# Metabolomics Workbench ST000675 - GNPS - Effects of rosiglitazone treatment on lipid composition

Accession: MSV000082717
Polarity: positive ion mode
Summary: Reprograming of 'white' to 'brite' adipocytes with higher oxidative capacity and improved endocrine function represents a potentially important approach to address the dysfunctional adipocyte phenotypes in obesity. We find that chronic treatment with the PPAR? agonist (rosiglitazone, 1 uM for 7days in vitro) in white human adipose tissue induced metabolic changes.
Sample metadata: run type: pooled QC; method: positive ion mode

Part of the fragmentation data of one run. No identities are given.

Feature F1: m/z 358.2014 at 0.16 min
mz: 98.9736 165.0696 175.0156 196.9189 228.0925 229.0357 247.0509 256.9650 341.0931 358.2003
norm. int.: 31 112 24 26 28 21 29 469 999 247

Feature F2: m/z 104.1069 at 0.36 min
mz: 58.0656 59.0754 60.0814 104.1044
norm. int.: 194 7 264 999

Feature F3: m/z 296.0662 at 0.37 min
mz: 104.1080 112.8928 114.8937 136.9363 139.9106 139.9199 139.9445 198.0623 213.8554 236.9894
norm. int.: 289 601 999 47 215 167 96 171 236 342

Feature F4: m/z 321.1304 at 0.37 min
mz: 96.9215 114.8962 138.9410 140.9386 140.9900 220.9384 222.9359 238.8773 238.9151 321.1306
norm. int.: 53 57 211 94 42 224 133 131 48 999

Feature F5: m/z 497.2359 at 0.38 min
mz: 136.9409 218.9424 234.9171 300.9410 316.9210 332.8949 332.9566 398.9122 414.8960 497.2330
norm. int.: 148 92 82 27 184 45 29 33 32 999

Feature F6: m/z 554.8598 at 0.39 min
mz: 112.8971 218.9525 276.8954 292.8734 324.8864 374.8748 390.8520 456.8813 472.8675 554.8617
norm. int.: 548 167 187 999 304 174 178 691 196 928

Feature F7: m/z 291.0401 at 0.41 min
mz: 150.9694 150.9781 192.9610 291.0421
norm. int.: 60 45 34 999

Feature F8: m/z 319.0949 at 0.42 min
mz: 94.9329 136.9409 138.9384 176.8770 218.9446 220.9451 233.0310 236.9166 274.9106 319.0930
norm. int.: 32 117 165 22 52 100 32 41 36 999

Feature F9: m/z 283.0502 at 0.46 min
mz: 91.0530 197.0665 207.0132 283.0465
norm. int.: 89 26 107 999

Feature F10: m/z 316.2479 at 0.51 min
mz: 60.0795 85.0306 107.0864 111.0393 135.0797 249.1158 263.1988 281.2080 299.1805 316.2522
norm. int.: 70 74 62 63 181 63 244 67 138 999

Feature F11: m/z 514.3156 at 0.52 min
mz: 83.0875 100.1139 119.0844 135.0810 259.0570 281.1370 415.2116 454.1481 454.1714 514.3171
norm. int.: 20 112 41 5 9 14 107 6 18 999

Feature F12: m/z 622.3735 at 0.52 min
mz: 105.0691 208.1421 219.1747 387.1926 415.2183 453.1636 622.3732
norm. int.: 20 18 929 113 26 41 999

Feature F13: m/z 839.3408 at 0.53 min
mz: 425.1368 453.1694 839.3417
norm. int.: 301 999 180

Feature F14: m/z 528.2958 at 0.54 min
mz: 107.0920 114.0720 119.0878 135.0802 327.2062 415.2140 453.1696 454.1714 468.1311 528.2895
norm. int.: 18 27 311 149 31 999 18 237 117 478

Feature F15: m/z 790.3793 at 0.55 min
mz: 105.0727 121.0556 374.1679 387.1799 404.2067 415.2096 432.2191 438.1843 453.1681 454.1661
norm. int.: 56 29 17 999 567 47 81 64 197 46

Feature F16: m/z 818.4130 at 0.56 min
mz: 119.0865 135.0809 267.1221 281.1380 387.1823 397.2003 404.2090 415.2121 432.2383 818.4083
norm. int.: 121 25 19 41 270 18 153 999 535 309

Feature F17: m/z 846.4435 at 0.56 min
mz: 119.0869 135.0813 281.1398 295.1190 397.2031 415.2132 432.2402 846.4431
norm. int.: 117 32 62 16 17 999 447 206

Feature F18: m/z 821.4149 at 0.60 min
mz: 406.9542 415.2140 416.2118 417.2268 433.2357 434.2453 437.1872 453.1641 453.1881 454.1798
norm. int.: 305 428 863 574 379 759 432 999 296 342

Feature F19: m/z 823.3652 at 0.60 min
mz: 409.1620 435.7853 437.1936 453.1729 823.3678
norm. int.: 230 10 999 23 279

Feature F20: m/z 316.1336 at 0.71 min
mz: 105.0333 106.0405 107.0936 149.0588 150.0655 256.9706 281.2397 281.2525 299.2289 299.2593
norm. int.: 289 39 45 999 670 426 373 109 131 75

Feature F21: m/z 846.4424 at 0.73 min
mz: 119.0865 135.0813 281.1390 295.1181 397.2024 415.2126 432.2396 460.2719 846.4424
norm. int.: 105 28 59 15 16 999 319 12 150

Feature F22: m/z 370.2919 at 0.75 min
mz: 83.0496 85.0303 119.0898 175.0219 176.0166 257.0588 313.1140 314.1231 314.1452 370.2956
norm. int.: 34 91 10 49 25 15 99 260 33 999

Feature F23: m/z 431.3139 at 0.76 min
mz: 119.0920 133.0668 135.0802 279.1251 297.1334 395.2961 413.3058 414.1907 415.2107 431.3133
norm. int.: 105 375 130 161 194 207 505 130 131 999

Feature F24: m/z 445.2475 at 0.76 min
mz: 59.0628 59.0747 445.2503
norm. int.: 190 54 999

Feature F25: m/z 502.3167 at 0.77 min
mz: 88.0785 88.1138 119.0855 133.0661 135.0844 279.2391 415.2145 467.3607 485.2586 502.3152
norm. int.: 59 523 47 10 23 10 117 18 9 999

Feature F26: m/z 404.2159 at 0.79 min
mz: 105.0732 121.0644 147.0635 175.0156 231.0807 267.1180 275.0672 331.1306 387.1922 404.2139
norm. int.: 47 25 22 142 31 28 65 649 999 75

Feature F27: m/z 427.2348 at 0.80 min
mz: 59.0672 323.0102 344.9731 427.2369
norm. int.: 246 103 53 999

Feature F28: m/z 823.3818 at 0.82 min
mz: 407.1967 408.1924 409.1716 437.1966 438.1926 439.2035 453.1661 454.1712 455.1694 823.3792
norm. int.: 31 44 339 999 26 51 26 52 94 462

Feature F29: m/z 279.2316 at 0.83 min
mz: 98.9768 149.0239 158.9954 159.0343 201.0475 205.0876 219.0173 219.0544 219.0930 279.2285
norm. int.: 999 661 668 649 431 65 109 202 158 89

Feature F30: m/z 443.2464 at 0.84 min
mz: 59.0662 119.0871 147.1152 263.1270 398.2013
norm. int.: 205 473 121 108 999
